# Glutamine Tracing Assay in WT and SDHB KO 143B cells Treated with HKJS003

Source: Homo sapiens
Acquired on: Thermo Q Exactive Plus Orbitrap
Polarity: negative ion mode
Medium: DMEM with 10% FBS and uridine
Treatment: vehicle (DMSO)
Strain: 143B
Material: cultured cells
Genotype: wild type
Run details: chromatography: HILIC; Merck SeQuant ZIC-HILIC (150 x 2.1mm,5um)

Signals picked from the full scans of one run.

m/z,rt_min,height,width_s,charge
252.942,7.63,3.3e5,19,-
346.891,7.63,2.5e5,16,1
260.918,7.63,7.3e4,19,-
197.957,7.65,3.1e5,17,-
146.866,7.65,2.7e5,16,-
207.089,7.65,2.7e5,13,-
144.869,7.65,2.5e5,16,-
248.054,7.65,2.1e5,16,1
112.998,7.65,2.0e5,35,-
288.877,7.65,1.5e5,10,-
292.892,7.65,1.3e5,17,-
199.953,7.65,1.3e5,17,-
147.030,7.65,9.0e4,6,-
105.018,7.65,8.7e4,22,-
193.073,7.65,7.7e4,7,-
328.925,7.65,7.6e4,16,-
162.030,7.65,6.4e4,14,-
126.019,7.65,5.2e4,10,-
287.142,7.67,3.7e5,12,-
134.883,7.67,3.0e5,17,-
310.903,7.67,2.0e5,17,-
233.924,7.67,1.9e5,20,-
94.003,7.67,1.4e5,6,-
140.046,7.67,1.4e5,14,-
161.056,7.67,1.4e5,16,-
196.063,7.67,1.2e5,12,-
176.858,7.67,1.1e5,17,-
328.062,7.67,8.7e4,9,-
190.892,7.67,8.2e4,16,-
346.879,7.67,7.8e4,16,-
72.942,7.67,7.5e4,12,-
192.889,7.67,7.4e4,12,-
182.856,7.67,6.9e4,10,-
312.091,7.67,6.5e4,19,-
366.886,7.68,1.0e5,17,-
358.126,7.68,5.6e4,10,-
364.890,7.69,2.2e5,17,-
287.912,7.69,2.0e5,20,-
154.946,7.69,1.6e5,20,-
234.922,7.69,1.2e5,20,-
174.860,7.69,1.1e5,20,-
176.056,7.69,1.0e5,7,-
182.861,7.69,9.8e4,19,-
268.902,7.69,9.6e4,19,-
250.093,7.69,8.7e4,7,-
289.909,7.69,7.7e4,20,-
179.860,7.69,7.6e4,16,-
333.916,7.69,6.9e4,20,-
198.051,7.69,6.0e4,6,-
236.078,7.69,6.0e4,6,-
270.899,7.69,5.6e4,6,-
318.010,7.70,3.5e5,6,-
282.034,7.70,3.3e5,6,-
309.095,7.70,1.4e5,6,1
360.011,7.70,1.3e5,6,-
438.985,7.70,1.0e5,6,-
270.798,7.70,9.5e4,23,-
327.037,7.70,5.4e4,4,-
117.018,7.72,3.1e5,32,-
132.867,7.72,2.7e5,42,-
326.065,7.72,2.6e5,9,-
211.973,7.72,2.5e5,6,-
208.085,7.72,2.1e5,12,-
213.971,7.72,1.9e5,4,-
239.077,7.72,1.2e5,10,-
245.924,7.72,1.0e5,4,-
247.041,7.72,9.9e4,19,-
203.069,7.72,8.5e4,12,-
241.029,7.72,7.8e4,6,-
154.880,7.72,7.0e4,6,-
329.153,7.72,7.2e4,9,1
471.080,7.72,5.9e4,4,-
91.029,7.74,4.0e5,6,-
164.835,7.74,2.4e5,6,-
136.862,7.74,9.1e4,10,-
355.011,7.74,7.6e4,6,-
247.921,7.74,7.5e4,4,-
260.980,7.74,7.0e4,6,-
368.125,7.74,7.0e4,6,-
74.961,7.74,5.4e4,7,-
369.121,7.75,1.8e5,11,1
134.864,7.77,1.8e5,39,-
170.832,7.77,7.1e4,7,-
258.982,7.77,7.0e4,5,-
210.945,7.77,6.2e4,6,-
353.014,7.77,7.6e4,7,-
88.003,7.79,3.3e5,43,-
246.922,7.79,2.9e5,7,-
248.919,7.79,2.1e5,7,-
295.055,7.79,2.0e5,6,1
159.030,7.79,1.1e5,6,-
113.060,7.79,9.7e4,27,-
135.067,7.79,9.2e4,6,-
155.035,7.79,8.6e4,7,-
119.946,7.79,7.6e4,9,-
162.030,7.79,7.4e4,6,-
136.039,7.79,5.5e4,9,-
293.011,7.80,3.0e5,7,1
329.006,7.80,7.8e4,7,-
178.006,7.81,2.3e5,7,-
94.003,7.81,1.5e5,4,-
330.004,7.81,1.1e5,7,-
118.045,7.81,9.4e4,14,-
147.030,7.81,8.9e4,6,-
89.013,7.81,7.5e4,9,-
203.057,7.81,7.3e4,7,-
155.070,7.81,7.3e4,14,-
199.073,7.81,7.2e4,7,-
182.964,7.81,7.2e4,11,-
124.039,7.81,6.0e4,13,-
317.050,7.82,7.1e4,7,-
133.991,7.84,2.4e5,64,-
349.072,7.84,1.3e5,12,-
154.086,7.84,1.3e5,36,-
145.086,7.84,8.8e4,30,-
110.975,7.84,7.7e4,11,-
141.030,7.84,7.4e4,7,-
422.114,7.84,7.2e4,7,-
248.071,7.84,6.0e4,24,-
168.041,7.84,5.9e4,6,-
412.087,7.84,1.6e5,7,-
400.131,7.84,1.2e5,6,-
293.029,7.84,1.0e5,9,-
505.248,7.84,5.5e4,14,1
200.053,7.86,3.8e5,10,-
212.054,7.86,2.1e5,10,-
203.028,7.86,2.0e5,10,-
378.137,7.86,1.7e5,7,1
292.017,7.86,1.3e5,8,-
158.043,7.86,1.0e5,9,-
74.992,7.86,8.1e4,14,-
243.055,7.86,8.0e4,16,-
137.986,7.86,7.9e4,11,-
491.233,7.86,7.3e4,12,-
111.044,7.86,6.5e4,10,-
158.030,7.86,6.3e4,7,-
414.083,7.86,6.3e4,7,1
238.010,7.86,5.9e4,6,-
205.052,7.86,5.5e4,6,-
116.079,7.86,5.2e4,9,-
281.073,7.87,1.6e5,8,1
347.075,7.89,4.1e5,11,-
72.008,7.89,3.7e5,14,-
305.104,7.89,2.1e5,9,-
119.047,7.89,1.3e5,10,-
186.038,7.89,1.2e5,10,-
100.984,7.89,1.0e5,27,-
130.094,7.89,9.4e4,23,-
275.065,7.89,9.4e4,6,-
127.039,7.89,8.4e4,17,-
413.085,7.89,7.9e4,7,-
439.142,7.89,7.3e4,9,-
358.136,7.89,6.6e4,10,-
277.033,7.89,6.3e4,9,-
294.134,7.89,6.1e4,10,-
293.137,7.89,5.7e4,7,-
329.139,7.89,5.6e4,9,-
664.119,7.89,5.3e4,13,1
151.050,7.91,1.4e5,20,-
103.039,7.91,1.4e5,36,-
241.084,7.91,1.2e5,3,-
193.073,7.91,1.2e5,10,-
217.073,7.91,1.2e5,6,-
185.046,7.91,1.0e5,6,-
117.068,7.91,1.0e5,34,-
194.049,7.91,9.6e4,10,-
246.100,7.91,9.3e4,4,-
253.084,7.91,8.3e4,9,-
282.111,7.91,8.2e4,6,-
135.011,7.91,7.5e4,14,-
238.109,7.91,7.3e4,27,-
126.019,7.91,7.2e4,7,-
294.111,7.91,7.0e4,4,-
257.116,7.91,6.8e4,7,-
222.078,7.91,6.3e4,9,-
266.116,7.91,6.2e4,10,-
254.105,7.91,6.2e4,4,-
231.088,7.91,6.1e4,6,-
227.093,7.91,6.1e4,9,-
253.121,7.91,6.0e4,4,-
227.069,7.91,5.8e4,6,-
241.181,7.91,5.6e4,31,-
256.120,7.91,5.6e4,11,-
250.085,7.91,5.2e4,4,-
238.085,7.91,5.2e4,4,-
430.157,7.91,3.5e5,9,1
312.047,7.91,9.6e4,9,-
295.103,7.91,6.1e4,7,-
133.040,7.93,2.8e5,9,-
139.984,7.93,2.7e5,14,-
190.073,7.93,2.5e5,6,-
158.046,7.93,2.4e5,7,-
183.067,7.93,2.3e5,9,-
134.071,7.93,1.9e5,17,-
203.093,7.93,1.6e5,9,-
117.020,7.93,1.6e5,4,-
135.030,7.93,1.5e5,7,-
182.046,7.93,1.4e5,9,-
191.093,7.93,1.4e5,9,-
169.051,7.93,1.4e5,10,-
